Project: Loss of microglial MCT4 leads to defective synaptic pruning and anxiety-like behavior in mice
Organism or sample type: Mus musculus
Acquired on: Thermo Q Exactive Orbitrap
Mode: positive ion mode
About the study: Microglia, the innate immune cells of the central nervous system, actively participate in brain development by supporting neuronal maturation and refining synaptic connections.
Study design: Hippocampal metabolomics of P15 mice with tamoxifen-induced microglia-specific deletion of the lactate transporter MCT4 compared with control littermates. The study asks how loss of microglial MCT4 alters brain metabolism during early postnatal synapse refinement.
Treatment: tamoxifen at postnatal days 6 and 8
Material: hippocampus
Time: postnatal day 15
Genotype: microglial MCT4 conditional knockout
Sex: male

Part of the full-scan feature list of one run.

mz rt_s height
186.017 40 1.6e6
133.080 40 1.0e8
133.074 40 2.5e7
263.146 40 8.5e6
114.066 40 8.3e6
74.060 40 3.2e6
170.033 40 3.0e6
154.059 40 2.3e6
249.156 40 2.1e6
136.049 40 1.7e6
72.055 40 1.6e6
324.059 40 1.1e6
115.050 40 7.4e5
132.077 41 2.4e9
146.118 41 1.5e7
116.071 41 3.1e7
98.984 41 1.7e6
170.043 41 1.7e6
70.065 41 1.7e6
81.521 41 1.5e6
310.113 41 1.3e6
664.117 41 9.7e5
332.562 41 8.9e5
244.093 41 3.2e6
112.051 41 2.0e6
370.052 41 1.5e6
348.071 42 2.7e7
247.043 42 3.0e6
263.016 42 1.2e6
277.103 42 1.0e6
308.091 42 1.4e8
137.046 42 6.0e7
204.123 42 6.0e7
123.055 42 4.7e7
118.086 42 2.0e7
182.081 42 1.5e7
160.133 42 1.4e7
150.059 42 1.1e7
177.040 42 6.8e6
192.160 42 6.3e6
269.088 42 5.4e6
146.093 42 5.1e6
72.081 42 4.8e6
136.076 42 4.2e6
346.047 42 3.2e6
165.055 42 3.1e6
133.032 42 3.0e6
84.044 42 2.7e6
268.104 42 2.1e6
194.118 42 1.7e6
364.065 42 1.7e6
130.087 42 1.7e6
141.019 42 1.6e6
136.062 42 1.6e6
149.024 42 1.5e6
129.018 42 1.2e6
271.985 42 1.1e6
576.172 42 1.0e6
119.049 42 9.3e5
147.044 42 8.5e5
113.035 42 8.5e5
284.099 42 8.5e5
146.027 42 7.8e5
233.059 42 7.5e5
218.139 42 7.4e5
176.056 42 1.6e7
134.045 42 1.2e7
330.073 42 7.4e6
349.055 42 5.8e6
158.045 42 4.1e6
241.155 42 2.7e6
214.011 42 1.6e6
291.070 42 1.3e6
313.012 42 1.1e6
307.044 42 1.0e6
159.028 42 9.9e5
229.155 42 9.7e5
157.010 42 7.2e5
83.060 43 1.7e7
198.038 43 1.1e7
81.521 43 2.4e6
261.058 43 1.3e6
153.139 43 9.6e5
371.037 43 9.2e5
98.984 43 4.6e6
102.034 43 1.3e7
132.102 43 5.9e6
172.957 43 4.3e6
74.060 43 4.3e6
86.097 43 1.6e6
174.954 43 1.2e6
143.997 43 8.3e5
140.011 43 7.7e5
220.019 43 7.7e5
81.521 44 2.8e6
98.512 44 1.1e7
89.507 45 4.0e6
127.980 45 4.4e6
169.006 45 2.5e6
145.990 45 2.0e6
110.522 45 1.8e6
218.985 45 1.4e6
105.520 45 1.1e6
97.534 45 1.1e6
138.996 45 1.0e6
173.985 45 7.9e5
83.061 45 1.9e7
234.957 45 2.7e6
90.526 46 7.9e6
89.507 46 3.9e6
193.930 46 9.6e5
98.512 47 1.3e7
113.964 49 1.0e7
98.512 49 1.1e7
307.083 49 8.5e5
227.012 50 3.1e6
176.056 50 1.3e7
198.038 50 1.0e7
158.045 50 3.7e6
271.001 50 1.6e6
148.532 50 1.5e6
150.059 50 1.3e6
137.024 50 1.2e6
159.028 50 8.7e5
159.969 51 2.6e6
98.512 52 1.3e7
182.082 52 1.9e6
83.061 52 1.1e7
81.521 52 2.5e6
113.964 53 1.4e7
159.969 53 2.6e6
81.521 53 2.5e6
90.526 53 1.0e7
120.024 53 8.5e5
90.526 55 1.1e7
83.061 55 9.4e6
89.507 55 3.4e6
113.964 57 1.6e7
81.521 57 2.9e6
305.098 57 2.9e6
291.070 57 1.4e6
327.080 57 1.4e6
269.088 57 1.3e6
113.964 59 1.7e7
132.102 59 3.9e6
159.969 59 2.7e6
143.997 59 1.9e6
86.097 59 9.0e5
89.507 59 4.5e6
70.013 60 1.4e6
79.018 60 2.2e6
90.526 60 1.2e7
89.507 61 4.5e6
99.512 61 7.3e5
89.507 63 4.9e6
111.020 63 2.3e6
99.531 65 2.7e6
98.512 66 1.9e7
81.521 66 4.0e6
90.526 68 1.2e7
83.061 68 1.1e7
120.081 68 2.3e6
102.034 69 2.2e7
113.964 69 1.8e7
81.521 69 4.2e6
83.061 69 1.6e7
110.020 70 3.5e7
81.521 70 4.4e6
110.522 70 2.6e6
158.003 70 1.4e6
91.028 70 9.6e5
154.990 71 3.0e7
167.013 71 6.1e6
125.986 71 4.2e6
139.018 71 3.4e6
97.992 71 2.7e6
143.040 71 1.9e6
152.995 71 1.8e6
128.951 71 7.2e5
102.034 71 2.3e7
83.060 71 1.6e7
90.526 71 1.3e7
89.507 71 6.6e6
81.521 71 4.6e6
109.023 71 2.2e6
102.536 71 2.1e6
130.008 71 7.9e5
98.512 71 2.2e7
97.515 71 1.4e6
122.547 72 1.9e6
83.060 72 1.5e7
111.039 72 2.7e6
166.087 73 2.6e6
83.061 73 1.1e7
70.013 74 1.3e6
98.512 77 1.9e7
102.034 77 1.6e7
159.969 77 3.1e6
143.997 77 1.8e6
111.039 79 1.4e6
